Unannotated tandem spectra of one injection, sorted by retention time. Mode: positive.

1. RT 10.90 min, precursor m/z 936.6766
mz: 133.087,165.091,245.227,263.236,307.264,308.267,309.275,720.976,934.668,935.166,936.683
Relative: 12,4,6,10,100,25,9,5,8,7,34

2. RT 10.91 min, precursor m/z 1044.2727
mz: 133.087,177.114,245.227,263.236,307.263,308.267,309.277
Relative: 10,6,6,10,100,24,6

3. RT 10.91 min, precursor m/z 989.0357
mz: 133.086,177.112,245.227,263.236,307.263,308.267,309.273
Relative: 13,5,5,11,100,20,6

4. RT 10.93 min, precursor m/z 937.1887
mz: 133.086,165.092,177.112,245.227,263.236,307.263,308.268,309.278,720.970,721.481,934.665,935.165,935.678,937.191
Relative: 10,4,5,5,9,100,20,9,4,6,6,9,13,30

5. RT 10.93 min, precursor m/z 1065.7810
mz: 133.086,177.112,245.228,263.238,307.263,308.267,309.273,877.499,1063.730,1064.066
Relative: 9,6,8,16,100,22,5,5,6,11

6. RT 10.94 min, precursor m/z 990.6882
mz: 89.061,133.087,177.114,195.124,245.225,263.240,283.174,307.264,308.267,309.275,990.692
Relative: 4,9,6,5,6,8,4,100,21,8,14

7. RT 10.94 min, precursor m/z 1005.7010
mz: 89.061,133.087,177.110,195.125,263.237,307.264,308.266,309.274,1001.718,1002.217,1002.723,1003.229,1003.734,1005.700
Relative: 5,11,6,5,9,100,22,5,6,10,14,13,10,10

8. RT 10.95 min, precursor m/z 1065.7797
mz: 133.087,177.113,239.149,245.227,263.237,307.263,308.266,309.276,877.499,1063.726,1064.066
Relative: 11,7,4,7,14,100,23,5,5,6,11

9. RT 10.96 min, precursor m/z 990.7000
mz: 133.086,195.124,245.226,263.238,307.263,308.267,309.275,990.686
Relative: 10,5,6,9,100,21,5,14

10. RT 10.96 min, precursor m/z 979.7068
mz: 133.086,177.113,245.227,263.237,307.263,308.267,309.274,919.604,976.011,976.343,976.678,979.704
Relative: 10,4,7,12,100,23,7,5,8,9,6,16

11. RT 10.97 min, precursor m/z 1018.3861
mz: 89.062,133.087,177.113,195.123,239.149,245.227,263.237,283.176,307.263,308.265,309.273
Relative: 4,13,7,4,5,6,11,6,100,24,6

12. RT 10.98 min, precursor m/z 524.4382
mz: 88.078,165.091,166.095,191.138,192.144,522.598
Relative: 5,93,15,100,6,100

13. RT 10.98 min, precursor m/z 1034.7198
mz: 133.086,177.113,239.151,245.226,263.237,307.263,308.266,309.275,1034.715
Relative: 10,6,5,7,11,100,23,5,14

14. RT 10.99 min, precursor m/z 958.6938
mz: 133.087,165.092,177.112,195.123,239.148,245.227,263.237,307.264,308.267,309.277,742.984,743.495,957.182,958.699
Relative: 10,6,5,5,4,7,10,100,24,6,6,6,6,19

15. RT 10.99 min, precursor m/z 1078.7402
mz: 89.061,133.087,177.112,239.148,245.226,263.238,307.264,308.267,309.274,1078.743
Relative: 7,15,8,4,8,13,100,22,6,12

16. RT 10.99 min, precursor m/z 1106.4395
mz: 89.061,133.086,177.112,195.123,239.147,245.226,263.237,283.174,307.263,308.267,309.274,1103.413,1104.779
Relative: 7,17,8,5,5,7,16,6,100,24,5,4,6

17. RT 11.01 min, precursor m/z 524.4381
mz: 88.077,148.096,165.091,166.094,191.140,192.141,205.122,522.596
Relative: 5,4,92,11,94,7,6,100

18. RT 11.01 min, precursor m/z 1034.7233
mz: 133.086,177.113,245.226,263.238,283.176,307.264,308.267,309.275,1034.718
Relative: 12,7,6,13,5,100,20,4,14

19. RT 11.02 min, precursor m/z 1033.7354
mz: 89.061,133.086,177.113,239.149,245.225,263.237,307.264,308.266,309.273,1033.741
Relative: 4,10,5,4,7,12,100,23,5,6

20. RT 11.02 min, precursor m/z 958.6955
mz: 133.086,165.092,177.113,245.226,263.236,307.264,308.266,309.276,742.986,743.490,956.685,957.184,958.699
Relative: 7,5,5,4,10,100,21,6,5,6,4,6,18

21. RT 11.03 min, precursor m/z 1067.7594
mz: 133.086,177.111,245.226,263.236,283.175,307.264,308.267,309.275,877.496,1064.063,1064.401,1064.738,1065.070,1067.757
Relative: 12,5,8,15,4,100,23,6,7,10,11,7,4,36

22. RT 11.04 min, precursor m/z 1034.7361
mz: 133.086,177.112,245.226,263.237,307.263,308.267
Relative: 10,4,9,12,100,18

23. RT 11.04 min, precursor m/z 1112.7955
mz: 133.087,177.112,239.148,245.225,263.236,283.175,307.263,308.266,309.275,1108.420,1108.761,1109.093,1109.419,1112.790
Relative: 12,7,5,8,14,6,100,20,6,5,6,8,4,29

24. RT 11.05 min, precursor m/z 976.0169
mz: 133.087,195.123,245.225,263.237,307.263,308.267,309.276,976.012
Relative: 8,5,9,14,100,25,6,10

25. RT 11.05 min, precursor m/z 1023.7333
mz: 89.061,133.085,239.151,245.228,263.236,307.263,308.267,309.273,1019.702,1020.037,1020.374,1020.708,1021.044,1023.732
Relative: 5,10,5,7,9,100,21,5,4,13,13,10,6,10

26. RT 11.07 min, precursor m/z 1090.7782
mz: 89.061,133.087,177.112,239.150,245.226,263.237,307.263,308.267,309.274,921.524,922.524,1090.776
Relative: 4,12,7,5,7,15,100,25,6,9,4,36

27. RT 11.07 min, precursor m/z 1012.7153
mz: 89.061,133.086,245.224,263.238,307.264,308.266,309.274,1010.026
Relative: 6,12,6,10,100,22,6,4

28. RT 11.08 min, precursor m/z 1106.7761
mz: 89.060,133.085,177.113,195.123,239.150,245.227,263.238,283.175,307.263,308.268,309.277,311.293,1104.785,1106.792
Relative: 6,15,8,6,5,10,15,6,100,25,5,5,5,6

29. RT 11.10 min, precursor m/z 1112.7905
mz: 89.061,133.085,177.113,239.149,245.226,263.236,283.174,307.264,308.265,309.276,965.555,1108.763,1109.089,1112.789
Relative: 4,13,7,6,5,16,6,100,23,6,5,9,8,34

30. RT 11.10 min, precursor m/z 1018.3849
mz: 133.087,245.228,263.237,307.263,308.267,309.275
Relative: 10,6,15,100,24,6

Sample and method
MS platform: maXis
Method: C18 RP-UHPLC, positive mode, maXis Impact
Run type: blank
Title: GFOP - Food - Plate8 normalLQ
Accession: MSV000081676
